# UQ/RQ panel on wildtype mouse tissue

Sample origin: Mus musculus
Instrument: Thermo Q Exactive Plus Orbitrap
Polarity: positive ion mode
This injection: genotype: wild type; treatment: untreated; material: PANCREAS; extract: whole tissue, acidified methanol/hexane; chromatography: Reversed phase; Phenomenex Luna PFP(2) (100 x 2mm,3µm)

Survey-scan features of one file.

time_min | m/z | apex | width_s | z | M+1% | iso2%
4.39 | 826.674 | 2.0e4 | 11 | - | - | -
4.39 | 615.497 | 1.9e4 | 2 | - | - | -
4.39 | 751.505 | 1.7e4 | 4 | - | - | -
4.39 | 710.614 | 1.6e4 | 5 | - | - | -
4.40 | 638.571 | 4.3e4 | 19 | 1 | 43 | 35
4.40 | 805.543 | 2.6e4 | 12 | - | - | -
4.40 | 722.637 | 2.6e4 | 4 | - | - | -
4.40 | 850.695 | 2.4e4 | 10 | - | - | -
4.40 | 780.656 | 2.3e4 | 6 | - | - | -
4.40 | 936.729 | 2.3e4 | 14 | 1 | 87 | -
4.40 | 652.572 | 2.1e4 | 6 | - | - | -
4.40 | 724.628 | 1.8e4 | 4 | - | - | -
4.40 | 767.519 | 1.8e4 | 14 | - | - | -
4.40 | 714.563 | 1.7e4 | 6 | - | - | -
4.41 | 893.686 | 5.0e4 | 4 | 1 | 75 | -
4.41 | 631.415 | 4.1e4 | 4 | - | - | -
4.41 | 732.557 | 2.8e4 | 4 | - | - | -
4.41 | 641.452 | 2.8e4 | 4 | - | - | -
4.41 | 867.699 | 2.5e4 | 5 | - | - | -
4.41 | 765.504 | 2.1e4 | 7 | - | - | -
4.41 | 917.714 | 2.1e4 | 10 | 1 | 81 | -
4.41 | 699.556 | 1.9e4 | 5 | - | - | -
4.41 | 629.496 | 1.8e4 | 4 | - | - | -
4.41 | 967.652 | 1.8e4 | 6 | - | - | -
4.41 | 637.558 | 1.7e4 | 7 | - | - | -
4.41 | 618.474 | 1.7e4 | 4 | - | - | -
4.42 | 822.651 | 3.3e4 | 6 | - | - | -
4.42 | 630.405 | 3.2e4 | 2 | - | - | -
4.42 | 894.172 | 3.1e4 | 7 | 1 | 32 | -
4.42 | 633.408 | 2.9e4 | 2 | - | - | -
4.42 | 672.425 | 2.1e4 | 4 | - | - | -
4.42 | 611.355 | 1.6e4 | 17 | - | - | -
4.42 | 964.737 | 1.6e4 | 6 | - | - | -
4.42 | 754.634 | 1.6e4 | 4 | - | - | -
4.43 | 895.731 | 3.4e4 | 15 | - | - | -
4.43 | 922.701 | 3.3e4 | 3 | - | - | -
4.43 | 687.390 | 3.1e4 | 22 | 1 | 46 | -
4.43 | 731.420 | 3.1e4 | 22 | - | - | -
4.43 | 647.428 | 2.9e4 | 4 | 1 | 56 | -
4.43 | 827.605 | 2.3e4 | 5 | - | - | -
4.43 | 912.728 | 2.2e4 | 6 | - | - | -
4.43 | 775.433 | 2.0e4 | 12 | - | - | -
4.43 | 839.691 | 2.0e4 | 5 | - | - | -
4.43 | 798.671 | 1.8e4 | 4 | - | - | -
4.43 | 923.198 | 1.8e4 | 4 | - | - | -
4.43 | 914.713 | 1.7e4 | 12 | - | - | -
4.43 | 938.749 | 1.6e4 | 4 | - | - | -
4.44 | 669.424 | 4.1e4 | 5 | - | - | -
4.44 | 672.542 | 2.8e4 | 2 | - | - | -
4.44 | 703.582 | 2.7e4 | 4 | - | - | -
4.44 | 905.520 | 2.2e4 | 6 | - | - | -
4.44 | 699.407 | 2.0e4 | 7 | - | - | -
4.44 | 978.769 | 1.9e4 | 4 | - | - | -
4.44 | 626.392 | 1.8e4 | 15 | - | - | -
4.44 | 624.578 | 1.7e4 | 4 | - | - | -
4.44 | 901.674 | 1.7e4 | 4 | - | - | -
4.45 | 614.625 | 3.6e4 | 26 | - | - | -
4.45 | 838.700 | 2.5e4 | 6 | - | - | -
4.45 | 632.641 | 2.5e4 | 13 | - | - | -
4.45 | 935.719 | 2.2e4 | 5 | - | - | -
4.45 | 753.536 | 1.8e4 | 4 | - | - | -
4.46 | 713.444 | 3.5e4 | 20 | - | - | -
4.46 | 689.519 | 2.6e4 | 4 | - | - | -
4.46 | 910.716 | 2.2e4 | 4 | - | - | -
4.46 | 769.568 | 2.1e4 | 13 | - | - | -
4.46 | 915.698 | 2.0e4 | 5 | - | - | -
4.46 | 757.449 | 1.8e4 | 6 | - | - | -
4.46 | 939.746 | 1.6e4 | 6 | - | - | -
4.47 | 834.690 | 3.8e4 | 4 | - | - | -
4.47 | 608.569 | 3.2e4 | 6 | - | - | -
4.47 | 692.614 | 2.2e4 | 6 | - | - | -
4.47 | 918.720 | 1.6e4 | 2 | - | - | -
4.48 | 694.613 | 3.4e4 | 4 | - | - | -
4.48 | 827.682 | 2.5e4 | 2 | - | - | -
4.48 | 622.564 | 2.1e4 | 3 | - | - | -
4.50 | 678.596 | 3.1e4 | 13 | - | - | -
4.50 | 625.599 | 3.1e4 | 5 | - | - | -
4.50 | 797.659 | 2.9e4 | 2 | - | - | -
4.50 | 865.722 | 2.6e4 | 4 | - | - | -
4.50 | 640.586 | 2.3e4 | 6 | - | - | -
4.50 | 754.657 | 2.2e4 | 2 | - | - | -
4.50 | 751.650 | 2.0e4 | 5 | - | - | -
4.51 | 821.566 | 5.0e4 | 3 | - | - | -
4.51 | 916.669 | 4.7e4 | 5 | - | - | -
4.51 | 861.632 | 4.4e4 | 5 | - | - | -
4.51 | 738.640 | 4.1e4 | 8 | - | - | -
4.51 | 828.665 | 3.4e4 | 5 | - | - | -
4.51 | 768.663 | 2.8e4 | 4 | - | - | -
4.51 | 862.625 | 2.7e4 | 4 | - | - | -
4.51 | 901.668 | 2.4e4 | 5 | - | - | -
4.51 | 878.724 | 2.4e4 | 10 | - | - | -
4.51 | 900.645 | 1.6e4 | 4 | - | - | -
4.52 | 717.546 | 5.2e4 | 6 | - | - | -
4.52 | 840.667 | 5.2e4 | 3 | - | - | -
4.52 | 913.722 | 5.1e4 | 8 | 1 | 75 | -
4.52 | 755.584 | 5.0e4 | 4 | - | - | -
4.52 | 879.582 | 4.6e4 | 5 | - | - | -
4.52 | 629.559 | 4.1e4 | 4 | - | - | -
4.52 | 931.677 | 3.8e4 | 5 | - | - | -
4.52 | 853.722 | 3.3e4 | 6 | - | - | -
